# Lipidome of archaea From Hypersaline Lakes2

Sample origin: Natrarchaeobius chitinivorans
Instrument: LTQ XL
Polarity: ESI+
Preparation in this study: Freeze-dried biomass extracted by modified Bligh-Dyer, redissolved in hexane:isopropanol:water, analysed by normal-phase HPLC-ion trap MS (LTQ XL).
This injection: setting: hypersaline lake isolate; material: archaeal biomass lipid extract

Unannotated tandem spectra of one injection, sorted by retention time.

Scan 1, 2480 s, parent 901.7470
249.058 : 21
869.747 : 47
870.745 : 21
883.616 : 100
884.733 : 41

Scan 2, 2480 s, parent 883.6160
193.139 : 4
217.047 : 5
231.034 : 15
249.105 : 100
277.298 : 5
357.251 : 6
435.445 : 5
449.353 : 8
529.377 : 79
530.457 : 12
571.373 : 7
585.508 : 67
586.450 : 12
603.409 : 32
604.599 : 4
653.576 : 5

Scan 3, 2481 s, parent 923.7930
271.043 : 99
289.172 : 12
363.169 : 8
457.390 : 24
458.330 : 5
625.561 : 8
641.626 : 7
643.264 : 40
644.322 : 10
675.912 : 57
676.839 : 22
677.897 : 7
755.708 : 78
756.826 : 34
757.876 : 11
811.833 : 41
812.792 : 22
830.830 : 4
891.783 : 100
892.829 : 34
893.800 : 13
905.786 : 48
906.860 : 28
907.796 : 7
921.656 : 11

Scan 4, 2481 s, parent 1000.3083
293.083 : 6
355.260 : 5
384.965 : 7
473.309 : 11
615.722 : 29
616.775 : 6
651.340 : 5
659.465 : 15
663.448 : 30
731.839 : 5
842.090 : 4
947.141 : 100
947.861 : 9
952.821 : 6
980.370 : 9
981.601 : 11
982.682 : 7
984.868 : 4
997.813 : 28

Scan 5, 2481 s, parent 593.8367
459.088 : 18
575.521 : 4
584.190 : 100
585.183 : 76
586.242 : 6

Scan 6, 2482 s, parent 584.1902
133.153 : 9
177.071 : 11
199.219 : 8
221.273 : 12
243.109 : 8
251.757 : 19
265.150 : 9
309.280 : 5
341.317 : 5
355.012 : 12
355.981 : 8
376.851 : 7
377.840 : 8
383.339 : 5
398.755 : 6
450.501 : 28
459.046 : 100
460.025 : 7
540.046 : 8
562.250 : 5
563.182 : 6
564.596 : 6

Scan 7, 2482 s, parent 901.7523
249.079 : 19
869.771 : 43
870.831 : 18
883.697 : 100
884.712 : 43

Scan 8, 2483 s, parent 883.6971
217.075 : 6
231.149 : 18
249.087 : 100
250.247 : 5
337.375 : 37
357.256 : 8
491.332 : 5
529.385 : 79
530.547 : 10
571.332 : 6
585.466 : 63
586.575 : 15
603.542 : 22
653.591 : 6

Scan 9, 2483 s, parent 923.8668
271.029 : 100
272.209 : 5
289.090 : 12
363.157 : 4
457.369 : 18
625.797 : 6
641.988 : 6
643.363 : 38
644.452 : 12
675.821 : 37
676.843 : 22
755.806 : 90
756.871 : 26
757.933 : 5
811.807 : 36
812.825 : 20
891.753 : 80
892.705 : 35
893.837 : 13
905.709 : 50
906.782 : 23
907.778 : 6
921.797 : 12

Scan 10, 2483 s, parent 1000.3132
292.905 : 7
385.273 : 5
615.082 : 10
615.803 : 38
616.780 : 25
643.725 : 13
653.305 : 5
655.432 : 11
656.560 : 8
659.371 : 27
661.360 : 7
663.559 : 29
725.743 : 5
727.080 : 6
729.832 : 10
731.930 : 6
787.755 : 6
801.750 : 5
863.884 : 5
887.121 : 9
934.813 : 5
940.066 : 8
947.115 : 100
947.866 : 51
950.127 : 5
953.950 : 7
963.139 : 6
974.340 : 6
977.527 : 13
981.271 : 14
982.144 : 13
983.074 : 12
983.920 : 5
989.313 : 5
997.106 : 11
997.999 : 36

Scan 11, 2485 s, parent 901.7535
248.992 : 20
869.664 : 43
870.643 : 18
883.598 : 100
884.642 : 42

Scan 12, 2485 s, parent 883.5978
217.184 : 8
230.979 : 17
249.070 : 100
435.290 : 4
449.549 : 7
529.277 : 65
530.445 : 13
571.522 : 11
585.553 : 62
586.595 : 8
603.324 : 21
604.427 : 5
653.697 : 5

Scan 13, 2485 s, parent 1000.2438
293.070 : 10
363.157 : 4
565.680 : 4
615.795 : 22
616.757 : 10
643.424 : 6
653.459 : 8
655.556 : 4
659.463 : 17
663.526 : 15
723.724 : 5
745.052 : 5
787.731 : 11
947.243 : 100
953.230 : 7
963.665 : 4
971.885 : 5
980.830 : 12
981.601 : 11
997.726 : 24

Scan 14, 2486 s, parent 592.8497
458.834 : 18
459.522 : 11
584.155 : 100
585.175 : 32

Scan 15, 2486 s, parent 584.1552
133.110 : 6
177.188 : 9
199.250 : 7
221.232 : 22
229.785 : 17
251.799 : 17
265.082 : 5
273.857 : 20
309.306 : 7
317.711 : 6
354.987 : 11
383.191 : 5
398.652 : 5
399.467 : 5
450.443 : 26
458.999 : 100
459.976 : 8
539.860 : 7
540.740 : 7
562.119 : 15
564.333 : 7

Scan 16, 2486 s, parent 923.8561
271.047 : 100
289.056 : 13
457.430 : 22
458.505 : 4
625.500 : 6
642.806 : 10
643.543 : 26
644.481 : 6
675.712 : 50
676.836 : 25
677.801 : 5
755.818 : 73
756.752 : 33
811.864 : 39
812.703 : 16
829.799 : 6
891.799 : 89
892.806 : 32
893.901 : 10
905.774 : 47
906.848 : 21
907.808 : 7
921.601 : 9

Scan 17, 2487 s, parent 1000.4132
353.262 : 4
406.377 : 6
444.308 : 5
599.704 : 6
615.757 : 30
616.763 : 11
643.483 : 7
651.333 : 7
653.515 : 7
654.419 : 5
659.529 : 24
663.637 : 16
678.313 : 6
723.450 : 9
733.666 : 6
783.460 : 5
860.513 : 8
886.334 : 9
938.641 : 4
939.492 : 4
947.120 : 100
947.829 : 41
953.396 : 10
956.265 : 5
963.191 : 5
967.065 : 6
979.868 : 4
981.715 : 27
982.881 : 16
997.997 : 37

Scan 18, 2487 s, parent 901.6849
249.111 : 21
869.720 : 43
870.782 : 16
883.741 : 100
884.670 : 36

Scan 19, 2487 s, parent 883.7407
217.034 : 6
231.077 : 14
249.068 : 100
435.369 : 7
449.527 : 12
529.454 : 74
530.481 : 13
571.515 : 4
585.395 : 60
586.453 : 14
603.334 : 22

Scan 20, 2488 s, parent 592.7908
273.726 : 4
295.684 : 4
399.154 : 4
459.109 : 28
584.199 : 100
585.161 : 19

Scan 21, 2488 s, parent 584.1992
177.179 : 10
221.227 : 11
252.306 : 4
265.299 : 4
273.826 : 11
309.179 : 8
354.802 : 10
355.796 : 4
376.953 : 5
383.415 : 6
398.784 : 7
420.841 : 5
450.251 : 18
450.929 : 6
459.025 : 100
459.985 : 4
539.969 : 7
561.864 : 5
562.773 : 4
564.264 : 6

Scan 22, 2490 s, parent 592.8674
459.057 : 24
584.187 : 100
585.141 : 22

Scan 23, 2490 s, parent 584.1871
133.165 : 10
177.138 : 8
199.151 : 6
221.261 : 19
265.209 : 7
273.699 : 11
274.311 : 5
354.853 : 10
376.900 : 9
383.415 : 5
398.925 : 10
450.506 : 29
458.996 : 100
540.173 : 8
562.180 : 9
564.359 : 5

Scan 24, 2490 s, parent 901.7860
249.101 : 24
869.699 : 46
870.720 : 20
883.645 : 100
884.697 : 47

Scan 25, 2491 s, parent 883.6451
217.121 : 5
231.130 : 15
249.023 : 100
337.416 : 29
357.327 : 8
435.375 : 7
449.369 : 11
529.305 : 74
530.210 : 13
571.309 : 6
585.387 : 47
586.441 : 9
603.411 : 18

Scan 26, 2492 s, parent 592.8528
458.903 : 13
459.525 : 10
584.171 : 100
585.163 : 16

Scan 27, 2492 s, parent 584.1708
177.193 : 12
199.167 : 8
221.193 : 19
243.278 : 15
251.772 : 20
265.151 : 10
273.785 : 15
309.298 : 5
317.755 : 5
339.346 : 5
354.827 : 13
355.670 : 5
376.676 : 7
383.339 : 7
398.720 : 6
420.746 : 4
450.453 : 43
458.806 : 100
459.468 : 33
540.093 : 9
562.148 : 13
563.044 : 5
564.685 : 6

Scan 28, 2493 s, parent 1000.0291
527.514 : 6
571.542 : 4
615.752 : 39
616.818 : 11
651.422 : 20
655.399 : 7
657.281 : 6
659.306 : 5
661.469 : 6
663.517 : 13
713.738 : 6
721.806 : 8
727.640 : 5
729.686 : 7
731.783 : 5
765.512 : 7
787.729 : 9
897.120 : 5
935.772 : 4
937.865 : 6
942.860 : 4
947.361 : 100
948.346 : 5
973.313 : 5
979.890 : 10
981.365 : 6
982.552 : 23
997.951 : 41

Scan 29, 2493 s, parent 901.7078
249.030 : 21
869.749 : 44
870.790 : 19
883.688 : 100
884.680 : 40

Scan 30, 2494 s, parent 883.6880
217.076 : 7
231.034 : 18
249.018 : 100
435.333 : 5
449.461 : 5
491.367 : 5
529.362 : 75
530.442 : 13
585.501 : 47
586.566 : 10
603.395 : 24
653.826 : 6

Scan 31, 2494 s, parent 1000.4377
615.712 : 19
616.666 : 5
663.574 : 11
947.506 : 100
968.237 : 4
981.301 : 6
982.676 : 10
983.490 : 7
997.828 : 20
998.897 : 4

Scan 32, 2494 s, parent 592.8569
459.072 : 20
584.190 : 100
585.198 : 15

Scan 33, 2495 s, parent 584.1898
177.206 : 12
221.163 : 16
251.751 : 19
265.227 : 5
273.756 : 15
295.884 : 6
353.375 : 6
354.838 : 7
376.936 : 11
383.458 : 7
450.311 : 17
451.140 : 7
459.026 : 100
460.085 : 6
539.857 : 9
559.312 : 4
561.996 : 9
564.421 : 6

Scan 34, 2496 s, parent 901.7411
249.151 : 22
869.684 : 43
870.663 : 19
883.597 : 100
884.680 : 40

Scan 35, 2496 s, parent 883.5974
231.076 : 15
249.033 : 100
319.388 : 6
357.166 : 6
435.444 : 5
449.428 : 10
529.387 : 82
530.495 : 14
571.581 : 5
585.447 : 70
586.508 : 9
603.427 : 20
604.412 : 5

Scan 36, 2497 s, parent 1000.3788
363.101 : 5
615.749 : 12
653.341 : 5
663.437 : 11
947.385 : 100
948.304 : 5
949.198 : 4
981.691 : 10
982.815 : 7
997.827 : 11
998.786 : 6

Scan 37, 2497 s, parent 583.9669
133.085 : 13
177.200 : 14
199.130 : 10
207.866 : 19
221.241 : 22
243.294 : 7
251.794 : 30
265.189 : 12
273.742 : 18
309.239 : 6
317.903 : 5
339.029 : 7
339.673 : 6
353.289 : 7
354.782 : 21
376.720 : 18
383.435 : 9
398.831 : 15
450.415 : 57
458.781 : 100
459.503 : 49
520.431 : 5
540.156 : 27
562.019 : 13
564.387 : 10
575.603 : 4

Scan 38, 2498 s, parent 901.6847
249.089 : 19
869.722 : 46
870.658 : 16
883.651 : 100
884.692 : 36

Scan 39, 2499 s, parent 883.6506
217.091 : 6
231.124 : 15
249.115 : 100
357.345 : 9
435.498 : 6
449.487 : 6
491.427 : 5
529.341 : 67
530.458 : 9
571.224 : 6
585.341 : 44
586.430 : 14
603.431 : 17

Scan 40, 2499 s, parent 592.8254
459.006 : 18
584.179 : 100
585.163 : 14
